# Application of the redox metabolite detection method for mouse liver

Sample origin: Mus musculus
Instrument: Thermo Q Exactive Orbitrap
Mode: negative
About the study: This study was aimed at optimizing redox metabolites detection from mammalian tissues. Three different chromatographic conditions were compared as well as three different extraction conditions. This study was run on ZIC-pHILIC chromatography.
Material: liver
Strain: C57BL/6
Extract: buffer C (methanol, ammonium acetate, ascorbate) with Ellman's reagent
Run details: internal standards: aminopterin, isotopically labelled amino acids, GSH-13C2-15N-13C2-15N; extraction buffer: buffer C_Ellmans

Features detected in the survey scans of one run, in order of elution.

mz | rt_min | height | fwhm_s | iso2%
297.047 | 9.07 | 1.2e5 | 4 | -
340.125 | 9.07 | 1.2e5 | 4 | -
376.042 | 9.07 | 1.2e5 | 4 | -
363.038 | 9.07 | 9.9e4 | 4 | -
530.073 | 9.09 | 3.8e4 | 15 | -
721.104 | 9.10 | 2.7e5 | 18 | -
239.060 | 9.10 | 1.1e5 | 4 | -
346.074 | 9.12 | 6.4e4 | 15 | -
346.034 | 9.12 | 3.0e5 | 4 | -
304.071 | 9.12 | 2.0e5 | 3 | -
493.053 | 9.12 | 1.8e5 | 18 | -
694.127 | 9.12 | 1.7e5 | 12 | -
86.001 | 9.12 | 1.4e5 | 13 | -
275.013 | 9.12 | 9.7e4 | 9 | -
463.001 | 9.12 | 9.1e4 | 4 | -
325.125 | 9.12 | 8.6e4 | 4 | -
539.025 | 9.14 | 1.9e5 | 9 | -
76.970 | 9.15 | 3.5e5 | 180 | -
80.965 | 9.15 | 2.3e5 | 64 | -
157.014 | 9.15 | 2.3e5 | 6 | -
334.071 | 9.15 | 1.6e5 | 4 | -
349.065 | 9.15 | 9.5e4 | 4 | -
389.013 | 9.15 | 7.1e4 | 4 | -
394.993 | 9.17 | 1.8e5 | 10 | -
398.956 | 9.17 | 5.5e4 | 4 | -
625.951 | 9.17 | 4.7e4 | 7 | -
112.988 | 9.17 | 3.4e5 | 9 | -
251.018 | 9.17 | 2.3e5 | 13 | -
115.040 | 9.17 | 2.1e5 | 180 | -
241.217 | 9.17 | 2.1e5 | 14 | -
261.150 | 9.17 | 1.5e5 | 6 | -
137.941 | 9.17 | 1.5e5 | 56 | -
286.060 | 9.17 | 1.3e5 | 4 | -
514.018 | 9.17 | 9.9e4 | 4 | -
411.984 | 9.17 | 8.8e4 | 7 | -
626.064 | 9.19 | 3.4e4 | 12 | -
125.004 | 9.20 | 3.1e5 | 19 | -
380.073 | 9.20 | 1.5e5 | 15 | -
321.985 | 9.20 | 1.3e5 | 4 | -
253.057 | 9.20 | 1.3e5 | 12 | -
521.034 | 9.20 | 1.1e5 | 13 | -
286.978 | 9.20 | 9.4e4 | 6 | -
549.060 | 9.20 | 7.9e4 | 10 | -
573.996 | 9.20 | 7.5e4 | 7 | -
278.947 | 9.20 | 6.5e4 | 4 | -
493.126 | 9.20 | 5.9e4 | 6 | -
838.140 | 9.22 | 3.6e5 | 13 | -
124.014 | 9.22 | 2.7e5 | 10 | -
624.069 | 9.22 | 2.3e5 | 14 | -
278.999 | 9.22 | 1.8e5 | 27 | -
98.025 | 9.22 | 1.0e5 | 111 | -
357.028 | 9.22 | 8.3e4 | 6 | -
231.972 | 9.22 | 8.2e4 | 9 | -
321.014 | 9.22 | 7.9e4 | 7 | -
542.059 | 9.22 | 7.0e4 | 15 | -
278.002 | 9.22 | 6.9e4 | 6 | -
408.004 | 9.22 | 6.1e4 | 15 | -
331.001 | 9.22 | 5.7e4 | 4 | -
273.000 | 9.22 | 4.9e4 | 15 | -
201.021 | 9.25 | 1.9e5 | 19 | -
788.124 | 9.25 | 1.4e5 | 10 | -
185.987 | 9.25 | 1.2e5 | 9 | -
267.072 | 9.25 | 1.2e5 | 12 | -
347.044 | 9.25 | 7.8e4 | 9 | -
354.992 | 9.25 | 7.8e4 | 6 | -
683.137 | 9.25 | 6.3e4 | 4 | -
223.028 | 9.25 | 6.3e4 | 4 | -
254.034 | 9.25 | 6.2e4 | 6 | -
396.018 | 9.25 | 5.1e4 | 4 | -
371.066 | 9.25 | 5.1e4 | 4 | -
396.005 | 9.25 | 4.9e4 | 4 | -
469.019 | 9.25 | 4.8e4 | 4 | -
392.065 | 9.25 | 4.6e4 | 4 | -
230.980 | 9.26 | 1.0e5 | 5 | -
343.076 | 9.26 | 5.5e4 | 12 | -
331.089 | 9.26 | 3.4e4 | 9 | -
129.092 | 9.27 | 2.4e5 | 441 | -
95.980 | 9.27 | 1.8e5 | 180 | -
664.109 | 9.27 | 1.4e5 | 12 | -
109.041 | 9.27 | 1.2e5 | 16 | -
339.057 | 9.27 | 8.9e4 | 9 | -
73.569 | 9.27 | 6.9e4 | 10 | -
292.059 | 9.27 | 6.9e4 | 12 | -
581.103 | 9.27 | 6.1e4 | 4 | -
73.569 | 9.27 | 5.4e4 | 13 | -
227.072 | 9.27 | 4.7e4 | 4 | -
279.939 | 9.27 | 4.6e4 | 4 | -
272.008 | 9.27 | 4.5e4 | 4 | -
280.237 | 9.27 | 4.4e4 | 7 | -
390.037 | 9.27 | 4.1e4 | 3 | -
228.205 | 9.27 | 3.9e4 | 4 | -
254.698 | 9.27 | 3.7e4 | 3 | -
459.087 | 9.27 | 3.5e4 | 4 | -
787.121 | 9.29 | 4.4e5 | 12 | -
229.986 | 9.29 | 4.0e5 | 4 | -
519.980 | 9.29 | 3.7e5 | 4 | -
276.987 | 9.29 | 3.4e5 | 6 | -
350.976 | 9.29 | 3.4e5 | 4 | -
321.986 | 9.29 | 2.7e5 | 3 | -
625.952 | 9.29 | 1.6e5 | 3 | -
110.991 | 9.29 | 1.6e5 | 6 | -
98.743 | 9.29 | 1.3e5 | 10 | -
277.995 | 9.29 | 1.1e5 | 6 | -
398.957 | 9.29 | 1.1e5 | 4 | -
303.975 | 9.29 | 1.1e5 | 4 | -
335.017 | 9.29 | 9.5e4 | 4 | -
125.018 | 9.29 | 8.4e4 | 7 | -
261.980 | 9.29 | 8.0e4 | 5 | -
231.982 | 9.29 | 8.0e4 | 5 | -
273.976 | 9.29 | 7.6e4 | 5 | -
96.970 | 9.29 | 6.7e4 | 16 | -
349.042 | 9.29 | 6.1e4 | 16 | -
267.233 | 9.29 | 5.1e4 | 4 | -
90.028 | 9.29 | 4.8e4 | 7 | -
527.043 | 9.32 | 3.7e5 | 3 | 10
286.060 | 9.32 | 3.1e5 | 10 | -
503.055 | 9.32 | 1.1e5 | 9 | -
541.023 | 9.32 | 1.0e5 | 9 | -
399.095 | 9.32 | 9.2e4 | 8 | -
275.979 | 9.32 | 8.1e4 | 9 | -
319.048 | 9.32 | 7.1e4 | 13 | -
274.000 | 9.32 | 6.5e4 | 6 | -
665.070 | 9.32 | 6.1e4 | 4 | -
321.014 | 9.32 | 5.9e4 | 6 | -
223.028 | 9.32 | 5.5e4 | 21 | -
413.075 | 9.32 | 5.2e4 | 6 | -
262.988 | 9.32 | 4.6e4 | 4 | -
625.068 | 9.32 | 3.8e4 | 10 | -
449.109 | 9.32 | 3.4e4 | 4 | -
394.081 | 9.32 | 3.3e4 | 3 | -
196.054 | 9.34 | 2.8e5 | 18 | -
167.044 | 9.34 | 1.6e5 | 16 | -
395.063 | 9.34 | 1.6e5 | 8 | -
164.000 | 9.34 | 1.1e5 | 16 | -
200.056 | 9.34 | 1.0e5 | 9 | -
154.015 | 9.34 | 7.1e4 | 9 | -
235.122 | 9.34 | 5.9e4 | 3 | -
183.013 | 9.34 | 5.7e4 | 6 | -
107.025 | 9.34 | 5.5e4 | 10 | -
335.043 | 9.34 | 5.5e4 | 3 | -
586.993 | 9.34 | 5.2e4 | 7 | -
381.074 | 9.34 | 5.1e4 | 4 | -
408.059 | 9.34 | 4.1e4 | 4 | -
299.100 | 9.34 | 4.1e4 | 6 | -
390.049 | 9.34 | 4.0e4 | 4 | -
234.158 | 9.34 | 3.8e4 | 4 | -
381.049 | 9.34 | 3.8e4 | 5 | -
684.089 | 9.34 | 3.7e4 | 12 | -
418.001 | 9.34 | 3.3e4 | 6 | -
223.134 | 9.34 | 3.2e4 | 3 | -
364.089 | 9.36 | 1.6e5 | 10 | -
603.085 | 9.36 | 1.1e5 | 12 | -
241.145 | 9.36 | 3.8e4 | 18 | -
131.046 | 9.37 | 3.6e5 | 16 | -
101.061 | 9.37 | 2.1e5 | 291 | -
682.132 | 9.37 | 1.9e5 | 14 | -
144.067 | 9.37 | 1.5e5 | 12 | -
170.046 | 9.37 | 1.5e5 | 13 | -
163.025 | 9.37 | 1.4e5 | 28 | -
96.977 | 9.37 | 1.2e5 | 15 | -
116.072 | 9.37 | 1.2e5 | 42 | -
107.036 | 9.37 | 1.2e5 | 10 | -
249.150 | 9.37 | 1.0e5 | 7 | -
113.036 | 9.37 | 9.9e4 | 16 | -
146.059 | 9.37 | 7.0e4 | 6 | -
187.109 | 9.37 | 6.9e4 | 9 | -
383.101 | 9.37 | 5.5e4 | 6 | -
374.054 | 9.37 | 5.3e4 | 8 | -
88.988 | 9.37 | 4.7e4 | 7 | -
145.123 | 9.37 | 4.1e4 | 10 | -
562.057 | 9.37 | 3.6e4 | 12 | -
377.043 | 9.37 | 3.6e4 | 3 | -
394.069 | 9.37 | 3.4e4 | 9 | -
527.044 | 9.39 | 2.3e5 | 6 | -
275.013 | 9.39 | 1.8e5 | 12 | -
391.033 | 9.39 | 1.1e5 | 14 | -
409.044 | 9.39 | 7.5e4 | 8 | -
394.993 | 9.39 | 3.8e5 | 4 | -
362.993 | 9.39 | 2.0e5 | 10 | -
366.987 | 9.39 | 1.5e5 | 6 | -
293.176 | 9.39 | 1.4e5 | 12 | -
340.125 | 9.39 | 1.3e5 | 6 | -
177.092 | 9.39 | 9.3e4 | 162 | -
161.009 | 9.39 | 9.3e4 | 16 | -
114.028 | 9.39 | 5.5e4 | 6 | -
114.020 | 9.39 | 4.8e4 | 12 | -
185.118 | 9.39 | 4.8e4 | 7 | -
536.030 | 9.39 | 4.8e4 | 18 | -
277.144 | 9.39 | 4.5e4 | 6 | -
261.996 | 9.39 | 4.4e4 | 4 | -
127.077 | 9.39 | 4.1e4 | 12 | -
551.067 | 9.39 | 4.1e4 | 10 | -
336.094 | 9.39 | 4.0e4 | 3 | -
150.002 | 9.39 | 3.5e4 | 9 | -
318.052 | 9.39 | 3.3e4 | 3 | -
233.191 | 9.39 | 3.2e4 | 3 | -
341.109 | 9.41 | 6.4e4 | 12 | -
333.077 | 9.42 | 3.0e5 | 35 | -
478.069 | 9.42 | 1.9e5 | 15 | -
121.041 | 9.42 | 1.6e5 | 46 | -
506.096 | 9.42 | 9.4e4 | 20 | -
237.125 | 9.42 | 8.2e4 | 33 | -
321.001 | 9.42 | 5.4e4 | 6 | -
74.991 | 9.42 | 5.1e4 | 13 | -
183.968 | 9.42 | 4.8e4 | 12 | -
72.993 | 9.42 | 4.4e4 | 12 | -
234.158 | 9.42 | 4.2e4 | 4 | -
116.035 | 9.42 | 3.9e4 | 12 | -
326.188 | 9.42 | 3.4e4 | 7 | -
340.561 | 9.44 | 3.6e4 | 13 | -
175.017 | 9.44 | 3.4e5 | 12 | -
535.027 | 9.44 | 2.0e5 | 30 | -
334.071 | 9.44 | 9.5e4 | 34 | -
321.131 | 9.44 | 6.9e4 | 8 | -
500.050 | 9.44 | 6.2e4 | 7 | -
166.023 | 9.44 | 4.2e4 | 7 | -
537.023 | 9.44 | 3.5e4 | 12 | -
369.029 | 9.44 | 3.4e4 | 16 | -
685.137 | 9.47 | 1.8e5 | 15 | -
663.153 | 9.47 | 1.8e5 | 21 | -
135.045 | 9.47 | 6.0e4 | 13 | -
169.087 | 9.47 | 4.5e4 | 10 | -
137.025 | 9.47 | 4.5e4 | 10 | -
100.041 | 9.47 | 4.4e4 | 9 | -
149.097 | 9.47 | 4.4e4 | 6 | -
234.992 | 9.47 | 3.5e4 | 7 | -
353.042 | 9.47 | 3.2e4 | 6 | -
529.086 | 9.49 | 7.2e4 | 15 | -
331.089 | 9.49 | 8.5e4 | 6 | -
200.174 | 9.49 | 4.5e4 | 7 | -
213.982 | 9.49 | 3.7e4 | 6 | -
105.936 | 9.49 | 3.3e4 | 7 | -
254.016 | 9.49 | 3.3e4 | 6 | -
409.044 | 9.51 | 7.7e4 | 6 | -
348.025 | 9.52 | 7.5e4 | 12 | -
325.098 | 9.52 | 6.9e4 | 13 | -
218.031 | 9.52 | 5.7e4 | 7 | -
707.118 | 9.52 | 4.8e4 | 6 | -
331.099 | 9.52 | 4.5e4 | 10 | -
155.071 | 9.52 | 4.1e4 | 6 | -
185.082 | 9.52 | 4.0e4 | 10 | -
656.175 | 9.52 | 3.5e4 | 7 | -
166.054 | 9.54 | 9.5e4 | 24 | -
369.019 | 9.54 | 7.8e4 | 13 | -
254.078 | 9.54 | 5.9e4 | 18 | -
356.977 | 9.54 | 5.1e4 | 15 | -
664.156 | 9.54 | 5.1e4 | 22 | -
267.233 | 9.54 | 4.2e4 | 6 | -
586.994 | 9.56 | 2.8e5 | 3 | -
398.956 | 9.56 | 2.4e5 | 3 | -
625.952 | 9.56 | 1.2e5 | 9 | -
410.960 | 9.56 | 1.0e5 | 3 | -
391.034 | 9.56 | 9.6e4 | 6 | -
541.962 | 9.56 | 7.2e4 | 3 | -
363.038 | 9.56 | 6.8e4 | 3 | -
261.980 | 9.57 | 4.5e5 | 3 | -
98.743 | 9.57 | 4.2e5 | 6 | -
275.013 | 9.57 | 4.2e5 | 3 | -
416.948 | 9.57 | 4.0e5 | 3 | -
274.000 | 9.57 | 3.9e5 | 3 | -
123.999 | 9.57 | 3.7e5 | 6 | -
300.040 | 9.57 | 3.6e5 | 3 | -
362.994 | 9.57 | 3.6e5 | 3 | -
181.992 | 9.57 | 3.3e5 | 4 | -
151.981 | 9.57 | 3.3e5 | 6 | -
727.048 | 9.57 | 2.9e5 | 10 | -
106.996 | 9.57 | 2.8e5 | 6 | -
522.089 | 9.57 | 2.5e5 | 3 | -
185.969 | 9.57 | 2.2e5 | 25 | -
228.013 | 9.57 | 1.7e5 | 3 | -
130.087 | 9.57 | 1.6e5 | 39 | -
278.983 | 9.57 | 1.6e5 | 6 | -
154.996 | 9.57 | 1.6e5 | 4 | -
250.093 | 9.57 | 1.5e5 | 3 | -
107.036 | 9.57 | 1.4e5 | 6 | -
168.082 | 9.57 | 1.4e5 | 168 | -
127.004 | 9.57 | 1.4e5 | 16 | -
108.004 | 9.57 | 1.4e5 | 6 | -
396.934 | 9.57 | 1.2e5 | 5 | -
235.170 | 9.57 | 1.2e5 | 26 | -
541.023 | 9.57 | 1.2e5 | 3 | -
313.062 | 9.57 | 1.1e5 | 28 | -
297.883 | 9.57 | 1.0e5 | 4 | -
539.025 | 9.57 | 1.0e5 | 6 | -
493.125 | 9.57 | 1.0e5 | 3 | -
144.111 | 9.57 | 9.4e4 | 169 | -
295.886 | 9.57 | 8.5e4 | 7 | -
112.040 | 9.57 | 8.2e4 | 36 | -
354.058 | 9.57 | 7.8e4 | 13 | -
228.205 | 9.57 | 7.5e4 | 8 | -
487.029 | 9.57 | 7.4e4 | 9 | -
348.060 | 9.57 | 7.3e4 | 6 | -
531.944 | 9.57 | 7.2e4 | 5 | -
146.036 | 9.57 | 6.7e4 | 6 | -
343.968 | 9.57 | 6.6e4 | 4 | -
122.025 | 9.57 | 6.5e4 | 19 | -
382.102 | 9.57 | 6.5e4 | 12 | -
173.082 | 9.57 | 6.2e4 | 10 | -
686.140 | 9.57 | 6.1e4 | 12 | -
371.067 | 9.57 | 5.5e4 | 5 | -
501.217 | 9.57 | 5.3e4 | 7 | -
592.979 | 9.57 | 5.3e4 | 7 | -
93.009 | 9.57 | 5.2e4 | 9 | -
107.050 | 9.57 | 5.2e4 | 9 | -
187.098 | 9.57 | 4.9e4 | 13 | -
284.268 | 9.57 | 4.6e4 | 15 | -
374.086 | 9.57 | 4.6e4 | 13 | -
355.050 | 9.57 | 4.6e4 | 15 | -
143.046 | 9.59 | 9.1e4 | 37 | -
192.043 | 9.59 | 7.5e4 | 15 | -
337.078 | 9.59 | 6.7e4 | 19 | -
344.060 | 9.59 | 5.0e4 | 6 | -
465.047 | 9.61 | 1.0e5 | 9 | -
166.029 | 9.62 | 1.6e5 | 16 | -
331.051 | 9.62 | 1.3e5 | 33 | -
161.009 | 9.62 | 7.7e4 | 85 | -
224.083 | 9.62 | 4.8e4 | 12 | -
235.121 | 9.62 | 4.8e4 | 12 | -
99.045 | 9.62 | 4.6e4 | 24 | -
152.035 | 9.62 | 3.6e4 | 7 | -
259.977 | 9.64 | 4.9e5 | 4 | -
321.985 | 9.64 | 4.4e5 | 4 | -
519.980 | 9.64 | 2.3e5 | 4 | -
275.979 | 9.64 | 1.4e5 | 4 | -
395.941 | 9.64 | 8.8e4 | 3 | -
279.939 | 9.64 | 5.1e4 | 21 | -
363.038 | 9.64 | 4.7e4 | 2 | -
326.188 | 9.64 | 3.5e4 | 12 | -
168.028 | 9.64 | 3.3e5 | 13 | -
373.083 | 9.64 | 2.7e5 | 12 | -
506.958 | 9.64 | 2.6e5 | 9 | -
174.041 | 9.64 | 2.2e5 | 12 | -
280.020 | 9.64 | 1.1e5 | 7 | -
331.093 | 9.64 | 1.1e5 | 12 | -
331.089 | 9.64 | 7.7e4 | 10 | -
250.145 | 9.64 | 5.4e4 | 21 | -
123.056 | 9.64 | 5.2e4 | 9 | -
335.075 | 9.64 | 5.0e4 | 11 | -
227.072 | 9.64 | 4.6e4 | 8 | -
267.233 | 9.64 | 4.0e4 | 6 | -
523.099 | 9.64 | 3.8e4 | 12 | -
274.094 | 9.64 | 3.8e4 | 12 | -
154.087 | 9.64 | 3.5e4 | 7 | -
116.080 | 9.64 | 3.5e4 | 7 | -
302.003 | 9.64 | 3.4e4 | 6 | -
264.109 | 9.64 | 3.3e4 | 9 | -
273.086 | 9.64 | 3.3e4 | 10 | -
321.001 | 9.66 | 9.2e4 | 4 | -
315.081 | 9.66 | 7.6e4 | 9 | -
340.125 | 9.67 | 3.4e5 | 3 | -
335.017 | 9.67 | 2.7e5 | 3 | -
277.996 | 9.67 | 2.0e5 | 4 | -
274.000 | 9.67 | 1.4e5 | 3 | -
175.018 | 9.67 | 1.1e5 | 7 | -
541.023 | 9.67 | 9.3e4 | 6 | -
380.987 | 9.67 | 5.8e4 | 4 | -
546.128 | 9.67 | 5.2e4 | 5 | -
351.012 | 9.67 | 4.9e4 | 3 | -
279.536 | 9.67 | 4.3e4 | 10 | -
208.020 | 9.67 | 4.0e4 | 7 | -
114.020 | 9.67 | 3.6e4 | 18 | -
104.035 | 9.69 | 3.1e5 | 18 | -
188.963 | 9.69 | 1.0e5 | 9 | -
331.056 | 9.69 | 8.5e4 | 6 | -
152.060 | 9.69 | 8.0e4 | 10 | -
285.002 | 9.69 | 7.8e4 | 9 | -
194.082 | 9.69 | 4.3e4 | 10 | -
142.999 | 9.69 | 4.3e4 | 9 | -
294.994 | 9.69 | 3.4e4 | 12 | -
242.221 | 9.69 | 3.2e4 | 10 | -
74.025 | 9.72 | 2.9e5 | 15 | -
560.082 | 9.72 | 1.6e5 | 12 | -
423.030 | 9.72 | 9.5e4 | 11 | -
857.121 | 9.72 | 7.2e4 | 10 | -
226.534 | 9.72 | 6.3e4 | 10 | -
202.004 | 9.72 | 5.5e4 | 15 | -
123.009 | 9.72 | 5.1e4 | 9 | -
164.955 | 9.72 | 4.7e4 | 13 | -
236.031 | 9.72 | 3.8e4 | 15 | -
241.145 | 9.72 | 3.3e4 | 12 | -
346.072 | 9.74 | 1.7e5 | 12 | -
526.040 | 9.74 | 8.0e4 | 18 | -
557.081 | 9.74 | 6.1e4 | 15 | -
218.067 | 9.74 | 1.5e5 | 13 | -
131.035 | 9.74 | 1.4e5 | 21 | -
835.138 | 9.74 | 1.2e5 | 10 | -
153.990 | 9.74 | 7.2e4 | 10 | -
114.056 | 9.74 | 4.8e4 | 6 | -
428.933 | 9.74 | 4.8e4 | 4 | -
149.097 | 9.74 | 4.6e4 | 13 | -
153.092 | 9.74 | 3.9e4 | 7 | -
116.960 | 9.74 | 3.4e4 | 7 | -
90.028 | 9.74 | 3.4e4 | 10 | -
525.037 | 9.77 | 4.8e5 | 13 | -
247.094 | 9.77 | 1.2e5 | 12 | -
96.977 | 9.77 | 1.1e5 | 81 | -
541.001 | 9.77 | 8.8e4 | 3 | -
220.065 | 9.77 | 6.4e4 | 9 | -
547.019 | 9.77 | 5.3e4 | 9 | -
206.031 | 9.77 | 4.7e4 | 10 | -
